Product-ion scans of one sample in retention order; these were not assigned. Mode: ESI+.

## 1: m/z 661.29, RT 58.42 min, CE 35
476.30 51
504.28 341
506.21 999
522.24 70
625.33 34
629.18 268
643.12 171

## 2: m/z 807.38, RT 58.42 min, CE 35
325.30 119
335.46 177
420.38 212
436.43 164
437.43 982
438.35 856
454.46 290
455.32 183
457.25 133
626.10 149
628.23 467
632.10 302
645.97 439
651.37 196
662.34 198
744.17 345
762.08 470
772.06 247
776.27 759
789.65 812
790.43 999
799.08 229

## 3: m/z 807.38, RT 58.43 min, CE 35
245.03 142
268.40 204
437.34 319
438.42 641
439.70 197
455.31 113
524.08 122
526.21 162
543.45 133
646.73 121
670.38 212
687.58 278
689.06 94
703.43 126
721.21 167
733.27 271
745.08 379
763.46 108
773.39 211
777.24 999
791.26 457
793.96 112

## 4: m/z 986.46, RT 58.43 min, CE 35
299.03 88
407.39 493
425.32 352
435.30 361
453.23 999
471.14 180
517.26 66
529.20 64
602.09 86
605.80 52
685.41 97
725.48 53
731.26 62
743.16 196
755.49 102
761.06 100
770.91 68
788.36 63
789.08 196
806.86 113
824.50 70
961.43 86

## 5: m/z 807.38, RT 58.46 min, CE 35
258.43 335
325.15 320
437.55 675
439.45 391
455.30 375
472.37 254
478.39 210
492.27 192
538.54 225
557.52 168
611.78 279
629.42 220
681.40 400
715.56 225
727.46 202
758.82 310
761.54 218
763.28 564
773.34 300
777.41 999
783.68 445
791.14 775

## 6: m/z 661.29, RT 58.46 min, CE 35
347.17 50
474.23 36
476.16 33
477.29 47
478.30 53
504.24 58
505.23 281
506.24 633
507.25 608
508.24 999
524.25 50
587.31 34
613.22 68
627.33 75
630.48 91
631.20 542
644.23 80
645.17 289

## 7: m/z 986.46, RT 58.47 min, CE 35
285.35 53
331.23 56
381.40 52
389.48 85
391.43 67
405.26 56
407.37 640
425.28 174
435.38 453
446.49 79
453.29 999
471.37 275
521.36 49
641.33 112
731.15 62
743.21 422
761.26 295
771.28 133
789.12 221
806.56 165
824.28 56
968.46 63

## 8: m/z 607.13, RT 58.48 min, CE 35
359.10 999

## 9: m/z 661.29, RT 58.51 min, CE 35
347.00 30
474.16 41
476.21 39
477.14 47
478.24 60
504.21 63
505.26 176
506.22 613
507.39 576
508.25 999
524.13 45
526.23 32
587.25 70
603.21 32
613.16 105
627.26 100
631.20 820
645.23 388

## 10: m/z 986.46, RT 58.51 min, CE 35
389.30 39
395.81 41
407.14 474
417.20 65
425.46 263
435.27 747
453.19 999
455.25 38
471.26 213
593.66 38
641.45 70
648.81 37
731.34 66
743.40 404
760.96 162
789.19 227
807.11 63
820.55 47
875.08 44
896.01 71
926.98 39
953.98 63

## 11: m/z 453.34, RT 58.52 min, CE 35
175.25 49
177.08 37
185.12 40
187.21 53
199.14 42
201.02 43
215.02 38
217.10 38
219.12 39
227.32 32
245.20 51
259.21 35
325.43 36
327.03 33
389.28 46
407.34 999
425.31 45
426.07 34
435.36 457
436.42 36

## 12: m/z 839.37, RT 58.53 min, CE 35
310.06 67
385.56 264
428.58 128
485.25 253
500.33 261
537.16 281
571.21 208
578.06 317
578.66 584
663.65 122
674.73 180
676.55 999
677.26 69
700.41 199
718.36 194
807.21 698
821.41 556

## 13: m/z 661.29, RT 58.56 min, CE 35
474.15 35
476.08 47
477.24 44
478.31 57
492.07 36
504.25 73
505.26 210
506.26 641
507.23 557
508.27 999
524.25 50
587.20 53
613.30 77
627.40 85
630.68 135
631.33 535
644.43 50
645.26 278

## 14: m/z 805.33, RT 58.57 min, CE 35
478.22 225
504.25 133
522.37 82
593.28 79
599.17 125
611.05 36
625.15 999
643.08 286
666.20 59
682.73 39
755.15 56
773.19 128
786.96 67
787.60 79

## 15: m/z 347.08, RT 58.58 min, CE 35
332.05 999
333.13 104

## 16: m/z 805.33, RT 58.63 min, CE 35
478.21 373
490.23 44
492.12 36
504.10 91
522.24 158
599.09 293
610.77 55
624.59 46
625.21 999
643.08 496
666.32 103
684.39 72
755.15 31
773.12 105
787.23 134

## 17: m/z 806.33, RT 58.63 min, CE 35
473.30 66
478.24 141
479.32 243
505.45 65
593.23 68
600.24 208
617.19 81
625.06 299
626.14 999
644.17 293
664.25 61
666.02 87
667.07 108
684.43 92
685.49 111
744.23 69
762.09 81
770.21 121
774.22 299
777.68 97
788.10 84
789.09 88

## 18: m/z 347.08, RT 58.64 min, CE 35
332.04 999
333.09 109

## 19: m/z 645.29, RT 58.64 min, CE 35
460.16 52
480.01 124
492.19 778
569.18 222
601.09 999
613.08 741
627.19 77

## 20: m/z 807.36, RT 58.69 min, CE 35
357.12 50
369.24 58
371.29 63
460.22 182
479.27 51
480.21 52
492.25 532
583.26 95
595.34 586
600.13 83
601.16 102
613.29 87
626.34 259
627.18 999
644.17 120
645.19 58
684.20 63
721.26 44
739.26 83
757.20 354
775.18 983
789.14 486

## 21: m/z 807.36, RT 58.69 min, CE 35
369.16 46
371.28 48
460.19 172
492.18 479
493.25 70
551.20 41
583.18 61
595.23 488
596.33 114
601.14 68
613.18 57
627.15 999
628.21 197
684.13 39
721.19 35
739.18 67
757.19 254
758.19 102
775.22 881
776.21 241
789.15 519
790.21 168

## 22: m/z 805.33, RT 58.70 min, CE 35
478.25 234
490.24 32
504.13 90
522.24 121
593.18 37
599.19 237
611.15 45
625.20 999
642.54 42
643.19 462
666.33 139
761.21 53
773.08 71
787.08 66

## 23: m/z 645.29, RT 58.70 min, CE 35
460.21 61
480.23 106
492.13 819
569.14 212
601.08 999
612.16 118
613.22 380
627.15 43

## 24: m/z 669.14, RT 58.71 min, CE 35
269.11 46
323.00 118
331.06 33
347.09 999

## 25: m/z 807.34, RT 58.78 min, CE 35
313.07 33
357.20 57
369.15 53
371.29 73
460.16 213
492.18 647
551.15 44
569.26 46
583.21 80
595.22 668
601.26 102
613.16 87
626.60 169
627.30 965
644.06 42
645.20 55
684.13 55
721.24 41
739.12 53
757.16 412
775.20 999
789.21 564

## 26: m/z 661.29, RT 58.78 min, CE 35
476.27 48
504.21 360
506.24 999
522.17 70
611.13 34
625.24 50
629.19 283
643.18 204

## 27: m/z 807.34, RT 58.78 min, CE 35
357.20 54
369.25 74
371.28 54
460.20 202
492.18 528
493.23 50
583.18 67
595.20 558
596.25 86
601.11 72
613.21 65
627.19 999
628.24 129
645.06 42
684.17 55
739.25 64
757.17 368
758.16 57
775.19 982
776.21 188
789.17 568
790.22 92

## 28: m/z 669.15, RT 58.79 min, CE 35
269.01 55
323.08 130
347.06 999

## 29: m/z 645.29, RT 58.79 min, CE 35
460.24 71
480.10 112
492.18 813
569.27 243
600.53 61
601.18 999
612.16 427
613.16 504

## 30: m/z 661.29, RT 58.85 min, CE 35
476.15 57
504.27 434
506.20 999
522.17 41
611.23 41
625.32 55
629.25 322
643.09 224

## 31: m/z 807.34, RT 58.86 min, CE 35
357.23 41
369.12 45
371.20 43
460.15 180
492.14 554
569.15 34
583.16 66
595.21 598
601.27 67
613.12 84
627.17 999
645.07 44
684.10 51
721.20 46
739.18 63
757.16 362
775.18 936
789.23 433

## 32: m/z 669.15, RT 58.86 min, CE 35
269.00 49
322.95 122
331.08 33
332.15 32
347.03 999

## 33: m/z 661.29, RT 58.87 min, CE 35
446.99 68
475.27 54
476.54 58
477.29 55
504.27 99
505.20 490
506.25 419
507.25 999
523.76 43
539.11 57
612.17 101
626.23 196
629.34 179
630.19 374
644.21 346
648.22 35

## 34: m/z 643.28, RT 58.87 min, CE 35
303.16 54
506.22 68
611.15 999

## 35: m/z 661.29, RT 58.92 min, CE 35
433.10 33
446.23 76
472.21 96
476.36 109
504.15 891
506.29 999
538.26 180
585.30 96
593.32 31
601.14 53
611.12 230
625.07 84
629.24 966
643.12 515

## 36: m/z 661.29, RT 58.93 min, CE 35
266.23 54
404.64 76
446.79 116
450.28 59
472.07 100
473.29 64
476.25 50
490.98 104
504.30 230
505.27 740
506.33 265
507.32 999
509.21 133
538.42 59
539.31 174
586.38 58
612.30 66
626.19 192
629.29 79
630.15 941
634.36 82
644.21 439

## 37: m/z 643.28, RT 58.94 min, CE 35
303.22 54
506.14 65
611.17 999

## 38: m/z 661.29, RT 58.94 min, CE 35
371.21 38
401.11 38
448.21 116
474.26 81
492.09 87
506.16 582
526.11 49
571.27 31
587.24 43
595.27 80
603.24 36
613.15 182
627.19 828
631.17 999
645.04 136
646.22 36

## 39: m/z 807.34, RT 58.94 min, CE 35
357.19 39
369.20 71
371.16 51
460.15 161
492.20 519
551.21 38
569.16 33
583.21 90
595.19 600
601.22 76
613.24 60
627.15 999
645.14 52
684.12 45
721.33 32
731.12 49
739.06 59
757.19 358
775.25 912
789.22 431

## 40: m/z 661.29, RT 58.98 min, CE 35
371.15 38
401.18 33
448.24 126
474.25 99
492.10 86
506.21 611
526.30 40
571.28 32
587.30 47
595.19 74
603.15 53
613.17 175
627.18 869
631.17 999
645.11 147
646.15 44

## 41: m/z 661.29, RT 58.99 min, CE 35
476.51 298
490.02 58
504.59 274
505.38 315
506.22 262
507.23 999
509.39 46
517.84 310
525.33 218
539.34 205
625.40 170
630.68 165
635.42 88
643.36 106
644.12 298
645.40 168

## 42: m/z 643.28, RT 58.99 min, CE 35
303.16 48
506.15 69
611.14 999

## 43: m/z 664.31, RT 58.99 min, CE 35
401.20 30
448.18 70
449.26 102
474.38 56
475.24 83
492.17 42
493.13 78
506.20 252
507.17 521
527.21 40
588.25 56
595.33 31
596.31 75
604.21 46
613.34 59
614.18 179
627.35 185
628.32 705
631.35 353
632.23 999
645.23 30
646.13 115

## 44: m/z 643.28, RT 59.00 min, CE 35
303.24 31
507.28 53
612.09 999

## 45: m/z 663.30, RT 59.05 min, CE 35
371.14 35
448.29 100
474.22 69
491.98 84
506.14 496
526.19 42
587.29 46
595.18 67
603.33 48
613.18 166
627.14 753
631.17 999
645.17 110
646.27 38

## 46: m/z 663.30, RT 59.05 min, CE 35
448.16 76
449.21 94
474.17 54
475.18 78
491.99 62
493.01 61
506.18 270
507.19 464
527.25 35
588.23 34
596.24 87
604.18 41
613.20 81
614.20 151
627.34 173
628.32 617
631.20 455
632.22 999
645.44 40
646.22 81
647.25 33

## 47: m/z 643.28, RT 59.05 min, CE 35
507.17 51
612.09 999

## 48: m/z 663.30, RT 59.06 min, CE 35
448.26 42
449.23 64
450.22 65
475.22 39
476.26 63
493.37 33
494.21 63
506.18 77
507.21 213
508.20 319
573.17 31
589.30 37
597.29 76
605.31 46
614.16 39
615.24 171
628.34 91
629.19 579
631.67 86
632.41 254
633.24 999
647.24 94

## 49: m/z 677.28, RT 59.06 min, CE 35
259.07 258
301.15 474
319.17 137
324.38 264
336.75 210
455.25 276
492.31 158
501.48 233
515.23 148
520.30 892
522.14 133
539.91 193
613.55 130
617.37 394
627.34 460
633.36 280
641.06 459
645.23 999
648.91 218
651.99 270
658.48 694
659.37 731

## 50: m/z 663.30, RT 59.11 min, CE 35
401.18 31
448.18 96
449.21 112
474.23 50
475.23 82
492.00 74
493.06 69
506.15 218
507.18 275
587.15 31
588.30 54
595.20 34
596.28 65
604.17 34
613.22 79
614.24 150
627.23 138
628.21 327
631.22 592
632.20 999
646.12 68

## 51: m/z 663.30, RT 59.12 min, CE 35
449.23 49
450.22 86
475.16 32
476.18 65
493.17 48
494.08 63
506.18 44
507.21 120
508.18 220
589.18 50
597.25 64
605.27 45
614.39 35
615.23 175
628.63 83
629.31 243
631.25 38
632.42 208
633.31 999
647.10 82

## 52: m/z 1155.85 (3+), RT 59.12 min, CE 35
1064.68 115
1077.22 109
1088.02 167
1093.26 164
1093.88 259
1107.74 113
1111.05 117
1111.66 180
1114.88 105
1117.13 394
1117.78 350
1120.48 238
1122.99 999
1126.45 910
1132.43 142
1135.58 194
1140.91 540
1141.67 132
1144.61 155
1395.68 124
1501.81 304
1639.39 148

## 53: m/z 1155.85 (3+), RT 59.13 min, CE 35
1055.68 148
1084.79 153
1087.46 188
1093.29 345
1106.72 162
1107.67 163
1111.40 193
1113.94 142
1116.94 646
1117.60 216
1118.35 156
1120.41 353
1123.01 999
1126.22 911
1132.30 164
1134.86 209
1135.57 154
1141.03 756
1395.25 285
1501.36 278
1502.03 248
1551.36 148

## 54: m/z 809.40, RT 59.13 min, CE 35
294.17 72
393.32 57
394.23 54
462.17 55
492.06 200
494.18 107
527.39 52
543.25 173
571.08 62
596.31 57
597.44 269
626.99 129
628.03 66
629.19 383
632.05 89
643.54 71
678.68 62
685.76 114
765.46 318
775.96 136
777.38 999
791.27 380

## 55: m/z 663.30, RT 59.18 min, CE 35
449.22 42
450.19 71
476.29 40
493.13 30
494.01 56
507.23 72
508.22 147
589.24 36
597.40 42
605.30 40
615.17 149
629.24 122
633.17 999

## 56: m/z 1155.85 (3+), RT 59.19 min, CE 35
1083.92 213
1093.29 357
1094.17 161
1101.59 166
1107.49 191
1108.23 184
1111.06 178
1113.82 221
1117.41 998
1120.62 391
1122.67 397
1123.35 999
1126.48 974
1132.42 168
1135.22 349
1140.91 660
1141.65 182
1144.22 161
1395.22 253
1501.81 420
1502.49 204
1639.54 170

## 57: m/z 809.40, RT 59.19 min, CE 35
455.62 82
523.56 302
629.33 291
652.25 143
693.42 89
777.25 999
781.63 46
790.44 107
791.50 123

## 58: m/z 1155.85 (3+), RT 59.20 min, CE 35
1068.74 164
1084.10 233
1087.76 339
1093.39 347
1094.25 234
1102.90 159
1111.65 286
1114.22 232
1116.95 451
1117.66 623
1121.08 483
1122.96 983
1123.57 729
1126.57 999
1135.74 294
1140.63 221
1141.35 815
1144.80 164
1395.41 290
1501.70 366
1502.69 249
1639.31 221

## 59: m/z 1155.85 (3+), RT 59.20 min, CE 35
1078.32 130
1084.00 134
1085.04 146
1087.35 166
1093.21 394
1101.72 133
1107.82 128
1111.42 314
1113.33 138
1117.01 623
1118.16 290
1120.50 358
1122.91 999
1126.32 820
1135.12 260
1138.45 154
1140.91 597
1144.33 128
1395.04 170
1501.38 215
1502.08 335
1639.41 204

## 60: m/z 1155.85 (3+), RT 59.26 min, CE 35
1087.52 157
1093.08 270
1094.02 178
1101.19 120
1102.99 133
1107.30 147
1108.49 144
1111.43 273
1113.63 127
1116.62 109
1117.30 642
1118.35 109
1120.54 256
1123.09 999
1126.43 863
1135.21 168
1140.88 515
1141.57 120
1395.23 167
1501.43 197
1502.23 336
1639.82 138

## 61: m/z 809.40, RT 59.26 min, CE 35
317.99 127
455.54 227
464.26 79
515.13 119
539.33 222
597.45 114
603.44 216
646.31 128
647.25 252
663.27 526
705.17 308
733.69 107
747.39 257
765.29 208
773.49 79
776.30 87
777.36 999
791.34 292
792.15 141

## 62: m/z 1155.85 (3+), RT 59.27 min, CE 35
1077.84 127
1084.10 169
1087.36 161
1093.31 437
1094.19 131
1099.12 194
1102.91 136
1107.00 158
1111.11 321
1112.08 133
1113.28 181
1117.11 702
1120.74 242
1122.94 999
1126.38 908
1132.35 192
1135.27 228
1140.83 848
1144.18 153
1395.24 208
1501.77 542
1639.35 175

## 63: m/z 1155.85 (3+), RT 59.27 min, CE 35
1084.15 197
1087.74 298
1093.33 302
1093.98 281
1103.23 150
1111.42 273
1113.42 160
1117.16 753
1117.88 345
1118.64 185
1120.30 199
1121.17 215
1122.94 841
1123.63 460
1126.63 999
1132.77 173
1135.90 171
1138.85 189
1141.14 872
1395.14 268
1501.81 534
1640.09 158

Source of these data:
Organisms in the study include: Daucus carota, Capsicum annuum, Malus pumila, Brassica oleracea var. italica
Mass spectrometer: LTQ-FT (Thermo Fisher Scientific)
Run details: organism: Spinacia oleracea; tissue: shoot; isolate: KDRI2022_SE62_KP013
Study: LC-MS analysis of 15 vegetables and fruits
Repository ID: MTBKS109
